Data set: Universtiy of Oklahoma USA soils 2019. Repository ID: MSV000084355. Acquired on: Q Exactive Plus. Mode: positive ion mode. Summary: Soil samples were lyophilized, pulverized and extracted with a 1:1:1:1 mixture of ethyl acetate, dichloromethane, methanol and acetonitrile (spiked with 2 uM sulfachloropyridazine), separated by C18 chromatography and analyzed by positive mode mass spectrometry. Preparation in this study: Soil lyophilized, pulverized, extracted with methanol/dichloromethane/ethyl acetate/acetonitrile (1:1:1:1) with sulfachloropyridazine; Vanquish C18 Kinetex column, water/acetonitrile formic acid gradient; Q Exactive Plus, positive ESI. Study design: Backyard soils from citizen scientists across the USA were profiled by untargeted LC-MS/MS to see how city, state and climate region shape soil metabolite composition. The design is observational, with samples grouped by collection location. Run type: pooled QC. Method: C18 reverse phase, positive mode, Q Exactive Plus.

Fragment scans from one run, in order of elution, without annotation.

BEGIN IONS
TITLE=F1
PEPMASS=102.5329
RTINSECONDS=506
56.965 999
58.066 20
60.045 33
60.064 27
69.906 194
70.013 116
74.097 30
79.018 267
88.023 175
91.028 27
END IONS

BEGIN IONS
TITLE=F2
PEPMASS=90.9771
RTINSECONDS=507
52.245 201
69.851 682
69.855 999
82.307 189
END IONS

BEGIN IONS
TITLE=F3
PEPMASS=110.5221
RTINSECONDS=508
69.045 116
70.066 29
72.938 41
77.999 62
78.999 54
83.061 33
87.004 485
88.005 999
93.045 37
96.009 66
97.010 598
99.014 46
106.015 30
END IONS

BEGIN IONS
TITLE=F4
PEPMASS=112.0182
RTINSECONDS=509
59.931 20
70.066 23
79.997 75
88.005 71
89.002 999
98.008 610
100.012 23
101.011 51
107.013 23
112.018 377
END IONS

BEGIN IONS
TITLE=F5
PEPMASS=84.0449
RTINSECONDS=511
56.050 230
72.955 15
84.045 999
END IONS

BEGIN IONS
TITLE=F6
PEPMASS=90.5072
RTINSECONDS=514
54.891 41
62.464 45
70.772 195
72.081 999
END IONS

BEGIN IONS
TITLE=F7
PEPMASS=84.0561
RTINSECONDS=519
56.050 548
57.053 76
66.037 33
84.056 999
END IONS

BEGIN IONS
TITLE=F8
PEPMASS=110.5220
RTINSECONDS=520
57.935 27
69.045 100
70.041 22
70.066 38
72.938 23
77.999 43
78.999 40
83.061 21
87.004 298
88.005 999
93.045 32
96.010 36
97.010 588
99.014 33
106.015 32
END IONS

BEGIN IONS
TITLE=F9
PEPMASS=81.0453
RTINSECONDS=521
54.035 826
75.949 64
79.055 127
81.045 999
END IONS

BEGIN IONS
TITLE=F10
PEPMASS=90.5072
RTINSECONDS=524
65.998 46
68.938 49
72.081 999
END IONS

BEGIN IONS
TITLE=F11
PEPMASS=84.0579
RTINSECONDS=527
56.050 485
57.054 191
77.031 26
84.056 999
END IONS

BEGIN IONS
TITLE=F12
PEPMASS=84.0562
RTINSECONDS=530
56.050 443
57.054 141
84.056 999
END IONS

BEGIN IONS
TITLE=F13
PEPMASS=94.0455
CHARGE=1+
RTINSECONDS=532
53.039 70
71.030 999
80.035 122
END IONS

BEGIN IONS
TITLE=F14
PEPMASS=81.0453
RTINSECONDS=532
54.035 999
79.055 289
81.045 859
END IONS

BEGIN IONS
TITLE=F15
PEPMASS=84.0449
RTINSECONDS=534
53.003 17
56.050 225
57.054 140
84.045 999
END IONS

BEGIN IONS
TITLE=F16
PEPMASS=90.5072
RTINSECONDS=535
58.825 62
72.081 999
72.301 81
74.349 51
END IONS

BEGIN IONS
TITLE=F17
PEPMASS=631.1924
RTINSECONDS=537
73.047 441
91.058 999
93.055 132
114.073 293
223.063 185
224.064 171
225.043 341
226.043 300
227.040 179
285.009 137
286.007 190
287.007 229
299.061 141
300.061 159
301.058 230
355.070 144
356.069 334
357.067 444
358.068 424
372.102 183
373.098 233
374.099 303
END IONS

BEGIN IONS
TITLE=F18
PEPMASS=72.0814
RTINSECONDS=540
53.039 14
55.018 16
55.055 426
56.050 13
56.156 10
56.540 10
57.058 90
72.081 999
END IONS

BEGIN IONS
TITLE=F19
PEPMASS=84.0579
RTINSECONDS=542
56.050 492
57.053 263
67.055 30
84.056 999
END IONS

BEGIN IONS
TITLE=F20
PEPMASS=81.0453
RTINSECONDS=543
54.035 999
79.055 212
81.045 923
END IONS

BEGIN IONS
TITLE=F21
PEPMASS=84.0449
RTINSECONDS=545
56.050 335
57.053 308
67.030 16
84.045 999
END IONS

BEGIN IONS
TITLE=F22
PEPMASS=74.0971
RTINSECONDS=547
56.050 134
57.034 16
57.071 30
74.097 999
END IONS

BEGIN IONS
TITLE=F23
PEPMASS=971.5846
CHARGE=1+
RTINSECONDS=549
203.143 98
219.174 378
301.177 200
369.203 299
371.220 61
413.230 107
427.246 48
443.239 81
459.235 106
473.251 45
677.391 166
694.366 99
703.415 50
733.429 91
734.436 108
766.421 42
895.535 60
897.512 174
915.521 64
923.570 91
938.587 999
971.584 775
END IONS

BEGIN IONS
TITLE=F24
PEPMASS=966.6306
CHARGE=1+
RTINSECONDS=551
161.096 41
163.112 36
175.112 22
188.083 102
203.107 205
219.174 88
259.169 999
END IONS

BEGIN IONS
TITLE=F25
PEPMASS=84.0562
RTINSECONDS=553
56.050 806
57.047 122
57.054 964
67.030 20
67.055 23
84.056 999
END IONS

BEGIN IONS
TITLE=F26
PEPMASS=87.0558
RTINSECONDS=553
59.061 130
60.045 31
70.066 999
87.056 249
END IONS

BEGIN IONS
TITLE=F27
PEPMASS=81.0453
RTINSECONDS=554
54.035 999
79.055 31
81.045 633
END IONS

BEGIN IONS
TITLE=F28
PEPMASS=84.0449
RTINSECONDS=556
56.050 589
57.054 999
84.045 958
END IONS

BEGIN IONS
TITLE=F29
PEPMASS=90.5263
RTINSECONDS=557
60.989 53
72.045 67
72.081 999
END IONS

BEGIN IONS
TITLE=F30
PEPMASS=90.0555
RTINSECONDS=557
55.027 34
72.045 77
72.081 999
90.055 258
END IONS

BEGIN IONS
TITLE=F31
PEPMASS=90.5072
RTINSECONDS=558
58.964 47
72.081 999
END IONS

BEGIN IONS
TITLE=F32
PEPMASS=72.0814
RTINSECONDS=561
54.035 24
55.019 30
55.055 337
56.050 14
57.058 121
69.796 34
69.800 27
72.081 999
END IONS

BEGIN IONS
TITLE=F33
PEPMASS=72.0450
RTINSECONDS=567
53.039 32
54.035 93
55.019 75
55.055 999
56.050 64
57.058 331
72.045 552
END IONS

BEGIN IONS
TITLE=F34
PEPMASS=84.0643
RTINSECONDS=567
56.050 574
57.054 999
84.064 607
END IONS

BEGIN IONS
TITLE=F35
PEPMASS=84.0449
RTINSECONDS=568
56.050 518
57.054 999
84.045 817
END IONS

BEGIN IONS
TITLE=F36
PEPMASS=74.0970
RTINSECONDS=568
56.050 280
57.034 21
57.071 29
74.097 999
END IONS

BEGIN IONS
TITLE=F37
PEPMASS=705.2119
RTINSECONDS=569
73.047 491
91.058 999
93.054 151
114.073 325
223.062 167
225.043 330
226.043 168
227.039 153
285.009 155
286.009 151
287.006 160
300.060 219
301.057 149
355.068 161
356.070 230
357.066 256
358.067 204
360.029 150
372.102 143
373.100 141
431.087 140
432.087 239
END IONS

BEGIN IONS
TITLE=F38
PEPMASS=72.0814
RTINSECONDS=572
53.039 11
54.035 22
55.019 28
55.055 335
56.050 22
57.058 109
70.066 9
72.081 999
END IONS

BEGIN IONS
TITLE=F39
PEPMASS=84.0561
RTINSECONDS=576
56.050 533
57.054 999
84.056 516
END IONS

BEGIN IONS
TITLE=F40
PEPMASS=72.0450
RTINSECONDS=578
53.039 42
54.035 22
55.019 69
55.055 999
56.050 55
57.058 333
72.045 448
END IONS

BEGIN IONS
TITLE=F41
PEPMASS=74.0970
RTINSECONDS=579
56.050 398
57.034 25
57.071 27
74.097 999
END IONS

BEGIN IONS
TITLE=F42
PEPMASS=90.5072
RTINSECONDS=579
58.029 49
70.066 69
72.045 236
72.081 999
END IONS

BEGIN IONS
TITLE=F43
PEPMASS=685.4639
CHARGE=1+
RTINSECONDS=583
111.081 21
114.979 22
116.872 20
150.089 21
159.028 134
175.075 21
338.393 22
379.176 23
520.373 27
685.461 999
END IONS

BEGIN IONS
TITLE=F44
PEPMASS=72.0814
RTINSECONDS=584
53.039 13
54.035 18
55.019 31
55.055 307
56.050 22
57.058 117
70.066 12
72.081 999
END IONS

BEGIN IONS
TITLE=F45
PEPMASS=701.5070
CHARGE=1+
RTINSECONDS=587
67.986 19
87.039 24
91.995 20
184.805 26
231.908 27
347.196 25
375.189 101
376.172 37
431.252 27
459.317 205
460.301 95
487.316 49
589.375 39
701.510 999
END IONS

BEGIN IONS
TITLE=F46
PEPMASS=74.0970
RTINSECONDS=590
56.050 562
57.034 37
57.071 26
74.097 999
END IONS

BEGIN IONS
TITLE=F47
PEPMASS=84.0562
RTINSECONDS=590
56.050 543
57.054 999
67.030 28
67.055 24
84.056 502
END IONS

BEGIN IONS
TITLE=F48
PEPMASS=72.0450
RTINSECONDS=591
53.039 45
54.035 47
55.019 91
55.055 999
56.050 64
57.058 342
72.045 493
END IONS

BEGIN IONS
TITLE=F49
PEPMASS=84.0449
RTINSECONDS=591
56.050 527
57.054 999
67.030 31
67.055 23
84.045 804
END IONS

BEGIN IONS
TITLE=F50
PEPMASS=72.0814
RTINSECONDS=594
53.039 9
54.034 13
55.019 27
55.055 287
56.050 18
57.058 108
70.066 13
72.081 999
END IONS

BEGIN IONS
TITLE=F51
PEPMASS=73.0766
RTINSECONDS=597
56.050 545
56.058 92
58.061 16
73.077 999
END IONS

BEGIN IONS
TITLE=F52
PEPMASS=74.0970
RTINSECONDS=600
56.050 635
57.034 41
57.071 20
74.097 999
END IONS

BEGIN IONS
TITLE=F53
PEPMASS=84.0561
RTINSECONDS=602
56.050 579
57.054 999
67.030 30
67.055 33
84.056 601
END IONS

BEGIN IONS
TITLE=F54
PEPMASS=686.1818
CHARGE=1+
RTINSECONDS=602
73.047 332
91.058 609
114.073 175
149.045 32
167.055 95
223.063 385
225.043 999
227.022 201
266.999 194
268.978 132
281.051 118
283.030 233
285.009 389
297.082 194
299.061 751
322.075 32
355.069 792
359.027 129
371.100 254
373.080 83
429.089 126
END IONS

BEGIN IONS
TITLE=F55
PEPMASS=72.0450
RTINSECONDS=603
53.039 40
54.035 49
55.019 121
55.055 999
56.050 76
57.058 410
70.065 44
72.045 498
END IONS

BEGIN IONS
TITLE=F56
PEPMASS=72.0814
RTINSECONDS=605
53.039 9
54.034 11
55.019 30
55.055 305
56.050 19
57.058 116
70.066 11
72.081 999
END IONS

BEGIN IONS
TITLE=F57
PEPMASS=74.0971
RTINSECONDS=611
56.050 569
57.034 33
57.071 31
74.097 999
END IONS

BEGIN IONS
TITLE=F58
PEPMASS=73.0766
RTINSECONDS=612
56.050 572
73.077 999
END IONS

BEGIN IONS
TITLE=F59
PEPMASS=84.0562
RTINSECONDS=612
56.050 567
57.054 999
67.030 50
67.055 47
84.056 751
END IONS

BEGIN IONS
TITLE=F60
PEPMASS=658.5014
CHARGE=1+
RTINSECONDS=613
193.823 11
227.091 14
297.204 19
322.126 47
434.251 138
477.319 18
546.376 104
595.077 12
636.334 11
658.501 999
END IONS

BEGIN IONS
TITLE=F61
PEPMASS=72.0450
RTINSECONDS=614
53.039 31
54.035 34
55.019 133
55.055 999
56.050 74
57.058 402
70.066 47
72.045 376
END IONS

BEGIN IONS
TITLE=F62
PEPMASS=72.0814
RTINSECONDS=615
53.039 11
54.035 10
55.019 34
55.055 265
56.050 20
57.058 105
70.066 15
72.081 999
END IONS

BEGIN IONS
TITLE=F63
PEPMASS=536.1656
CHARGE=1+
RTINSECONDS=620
69.977 72
73.047 180
91.058 405
114.073 145
149.045 179
167.055 397
190.071 50
223.063 42
225.042 106
239.094 68
266.999 119
281.050 137
283.030 199
299.061 999
322.077 50
344.976 159
359.029 78
415.037 152
503.106 80
END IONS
